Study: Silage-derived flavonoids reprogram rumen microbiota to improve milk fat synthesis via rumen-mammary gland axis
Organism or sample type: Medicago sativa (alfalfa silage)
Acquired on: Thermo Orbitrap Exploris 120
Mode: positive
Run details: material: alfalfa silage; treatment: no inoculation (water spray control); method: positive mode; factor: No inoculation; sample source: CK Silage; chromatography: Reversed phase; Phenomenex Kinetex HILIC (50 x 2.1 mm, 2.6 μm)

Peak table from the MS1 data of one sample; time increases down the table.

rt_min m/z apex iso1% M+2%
3.87 899.463 2.7e6 51 -
3.87 329.305 2.4e6 - -
3.87 571.087 2.3e6 31 -
3.87 591.343 2.2e6 42 -
3.87 345.167 1.9e6 - -
3.87 316.227 1.4e6 - -
3.87 314.231 1.3e6 - -
3.87 204.138 1.2e6 - -
3.87 228.196 5.9e6 12 -
3.87 311.294 4.5e6 21 -
3.87 442.316 3.8e6 29 -
3.87 328.211 1.3e6 - -
3.88 552.332 7.7e6 37 9
3.88 257.190 6.2e6 - -
3.88 286.310 6.1e6 21 -
3.88 518.348 4.3e6 39 -
3.88 361.234 3.4e6 26 -
3.88 981.503 2.0e6 53 -
3.88 239.179 1.8e6 - -
3.88 457.331 1.8e6 - -
3.88 493.389 1.6e6 - -
3.88 651.409 1.5e6 40 -
3.88 974.496 1.4e6 49 -
3.88 385.271 1.3e6 - -
3.88 959.520 6.8e6 48 17
3.88 199.148 4.9e6 16 -
3.88 305.173 2.0e6 - -
3.88 673.393 1.7e6 - -
3.88 633.398 1.7e6 41 -
3.88 503.337 1.6e6 - -
3.88 203.164 1.5e6 - -
3.89 103.086 3.8e6 - -
3.89 189.164 3.1e6 17 -
3.89 207.174 2.2e6 - -
3.89 384.291 1.3e6 - -
3.90 446.276 8.5e6 24 -
3.90 533.381 1.6e6 - -
3.90 315.086 1.6e6 - -
3.90 429.249 1.4e6 - -
3.90 313.070 1.3e6 - -
